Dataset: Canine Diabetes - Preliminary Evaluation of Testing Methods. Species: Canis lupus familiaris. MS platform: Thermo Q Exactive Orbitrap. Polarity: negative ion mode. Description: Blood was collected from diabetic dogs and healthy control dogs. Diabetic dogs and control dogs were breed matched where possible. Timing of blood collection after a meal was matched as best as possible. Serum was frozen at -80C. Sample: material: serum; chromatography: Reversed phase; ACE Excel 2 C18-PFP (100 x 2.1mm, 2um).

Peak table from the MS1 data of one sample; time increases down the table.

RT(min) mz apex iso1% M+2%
10.06 498.2896 1.2e5 29 9
10.07 405.1916 2.0e5 29 -
10.07 395.1628 1.7e5 28 31
10.08 178.0509 1.6e5 - -
10.08 93.0075 1.1e5 - -
10.09 415.1974 2.0e5 22 -
10.09 509.2236 1.0e5 27 -
10.09 164.9272 5.2e5 - -
10.09 357.1012 4.2e5 19 4
10.09 253.0175 3.5e5 12 -
10.09 158.9785 1.9e5 - -
10.09 232.9146 8.6e4 - -
10.10 175.9594 1.6e5 - -
10.10 180.9730 3.8e5 - -
10.10 261.9847 1.9e5 9 9
10.11 89.0241 2.6e5 - -
10.12 337.1422 1.7e5 18 -
10.12 88.9877 1.7e5 - -
10.13 93.0075 1.1e5 - -
10.13 485.1776 7.8e4 23 -
10.14 244.9947 1.4e5 10 -
10.14 88.9877 2.4e5 - -
10.15 242.9433 4.9e5 - -
10.15 310.9308 1.1e5 - -
10.15 170.9442 8.5e4 - -
10.15 304.9139 1.1e5 - -
10.16 232.1011 1.0e5 13 -
10.16 309.1013 9.4e4 - -
10.16 391.1891 2.4e5 20 -
10.18 106.0409 4.5e5 5 -
10.18 88.9877 3.0e5 - -
10.19 276.1272 2.2e5 15 4
10.19 178.9489 1.0e5 - -
10.22 239.0019 9.6e4 11 -
10.22 180.8996 1.2e5 - -
10.23 88.9877 4.7e5 - -
10.23 109.0406 1.8e5 - -
10.23 122.0361 1.3e5 - -
10.23 107.0361 1.2e5 - -
10.23 136.0517 1.1e5 - -
10.23 145.0517 1.1e5 - -
10.23 98.0244 8.5e4 - -
10.23 163.0625 8.5e4 - -
10.23 110.0359 8.3e4 - -
10.24 347.2437 1.9e5 17 -
10.24 107.0249 8.3e4 - -
10.25 159.1026 6.0e5 10 -
10.25 498.2894 1.1e5 38 9
10.25 275.0230 2.3e5 16 -
10.26 347.1532 3.7e5 19 4
10.26 146.9611 1.7e5 - -
10.27 88.9877 4.4e5 - -
10.27 187.0975 1.6e5 13 -
10.27 143.1077 1.2e5 10 -
10.27 107.0361 1.0e5 - -
10.27 122.0361 9.6e4 - -
10.27 136.0517 8.5e4 - -
10.28 138.0197 2.8e5 7 -
10.29 213.1132 4.7e5 - -
10.29 319.1298 1.2e5 16 -
10.32 271.1550 1.7e5 16 -
10.32 244.9948 9.9e4 - -
10.33 88.9877 3.4e5 - -
10.33 109.0406 1.9e5 - -
10.33 122.0361 1.4e5 - -
10.33 107.0361 1.1e5 - -
10.33 145.0517 1.1e5 - -
10.33 136.0517 1.0e5 - -
10.33 110.0359 8.8e4 - -
10.33 163.0625 8.6e4 - -
10.33 134.0361 8.4e4 - -
10.33 131.0360 8.3e4 - -
10.33 124.0516 8.0e4 - -
10.33 225.1131 2.9e5 14 -
10.34 437.2156 4.2e5 24 3
10.34 405.2048 2.2e5 23 38
10.34 169.0865 1.2e5 11 -
10.34 325.2020 8.5e4 22 -
10.34 427.1864 8.0e4 25 37
10.35 119.9470 1.3e5 - -
10.35 209.0852 1.8e5 12 -
10.37 104.9537 1.9e5 - -
10.37 248.1291 1.2e5 14 -
10.39 449.2756 1.2e5 29 -
10.39 264.0334 8.4e4 15 -
10.40 88.9877 3.3e5 - -
10.41 211.0975 2.7e5 12 -
10.41 225.1131 1.6e5 11 -
10.42 213.1131 8.3e4 12 -
10.43 88.9877 4.9e5 - -
10.43 122.0361 1.6e5 - -
10.43 107.0361 1.6e5 - -
10.44 145.0517 1.5e5 7 -
10.44 163.0625 1.1e5 - -
10.44 237.1107 8.7e4 - -
10.44 237.0768 2.5e5 - -
10.44 223.0975 1.8e5 14 -
10.44 373.1687 1.6e5 - -
10.45 229.0538 1.6e5 12 -
10.47 439.2468 2.2e5 24 35
10.48 93.0074 1.1e5 - -
10.48 273.0492 8.7e4 12 -
10.49 253.1080 3.8e5 13 -
10.49 151.0400 1.2e5 - -
10.50 227.1288 1.5e5 18 -
10.51 301.0719 9.6e4 19 -
10.52 353.2332 1.8e5 22 -
10.53 329.2331 2.6e5 22 -
10.53 193.0636 1.3e5 10 33
10.54 287.1399 5.2e5 18 2
10.54 248.9603 1.7e5 - -
10.54 164.9570 8.6e4 - -
10.54 181.0870 4.9e5 11 -
10.54 310.1635 2.1e5 17 -
10.55 278.1528 8.3e4 18 35
10.55 168.0302 6.8e5 9 2
10.55 173.1182 1.5e5 12 -
10.56 254.9790 1.4e5 11 9
10.57 367.1395 1.1e5 24 -
10.59 210.0407 7.8e4 - -
10.59 449.2756 6.2e5 24 5
10.59 439.2466 2.2e5 24 29
10.60 236.1291 1.9e5 14 -
10.60 391.1889 1.6e5 22 -
10.61 88.9877 3.9e5 - -
10.62 227.1289 1.2e5 15 -
10.64 169.0870 1.3e5 13 -
10.65 236.1291 2.3e5 17 -
10.66 566.2768 1.1e5 34 11
10.68 254.0934 1.4e5 16 -
10.68 93.0074 1.2e5 - -
10.69 146.9660 1.0e5 - -
10.69 197.9631 9.1e4 - -
10.70 115.0400 6.8e5 6 -
10.70 361.1268 2.9e5 21 -
10.70 177.0919 2.5e5 11 -
10.70 329.1162 1.0e5 23 31
10.70 295.1540 8.7e4 - -
10.71 373.1688 9.5e4 19 -
10.72 157.0870 1.3e5 9 -
10.73 227.1289 3.3e5 12 -
10.75 225.1496 1.2e5 16 -
10.77 437.2156 1.1e5 27 -
10.79 270.1134 1.0e5 19 -
10.81 566.2768 3.5e5 32 9
10.81 556.3250 1.4e5 27 -
10.82 309.1240 8.3e4 24 -
10.83 169.0870 9.2e4 - -
10.86 134.0071 1.3e5 - -
10.86 324.9034 8.6e4 16 -
10.87 265.0174 1.6e5 14 -
10.87 259.0640 8.9e4 - -
10.87 314.1839 7.9e4 - -
10.88 290.0951 2.0e5 17 -
10.88 157.0640 1.7e5 - -
10.88 376.0697 1.4e5 26 34
10.88 84.0811 1.3e5 - -
10.88 551.2557 1.0e5 28 -
10.88 545.2390 9.1e4 14 -
10.88 333.1451 9.1e4 15 -
10.88 461.2870 4.7e5 24 3
10.88 315.1174 3.4e5 18 -
10.88 229.1444 3.0e5 - -
10.88 326.1275 1.7e5 19 -
10.88 428.0848 1.4e5 - -
10.88 356.0126 8.3e4 - -
10.88 360.0976 5.3e5 17 -
10.88 366.1143 4.9e5 16 -
10.88 276.1449 4.2e5 - -
10.88 266.1163 1.7e5 - -
10.88 328.1158 8.4e4 - -
10.88 350.0692 8.1e4 - -
10.90 82.9714 7.9e4 - -
10.91 187.1339 1.7e5 12 -
10.91 88.9877 3.1e5 - -
10.92 375.1844 5.7e5 20 4
10.92 369.1553 9.0e4 22 -
10.92 309.1706 8.7e4 17 -
10.93 289.1057 1.3e5 18 -
10.94 347.1709 2.0e5 19 -
10.94 293.0125 1.4e5 - -
10.95 113.9889 1.7e5 - -
10.95 397.2205 4.1e5 21 -
10.95 365.2098 2.0e5 18 30
10.95 215.0326 9.5e4 - -
10.95 546.2968 8.3e4 32 35
10.95 92.0066 2.8e5 - -
10.95 129.9758 1.8e5 - -
10.95 88.0036 1.3e5 - -
10.95 624.3130 9.6e4 27 -
10.95 95.0248 8.3e4 - -
10.96 88.9877 4.7e5 - -
10.97 102.9566 5.1e5 - -
10.99 229.1444 3.5e5 11 -
10.99 341.1425 8.7e4 - -
11.01 119.9470 1.3e5 - -
11.02 241.1445 8.8e4 15 -
11.04 98.0245 9.3e4 - -
11.06 163.0626 2.0e5 - -
11.06 125.0356 9.5e4 - -
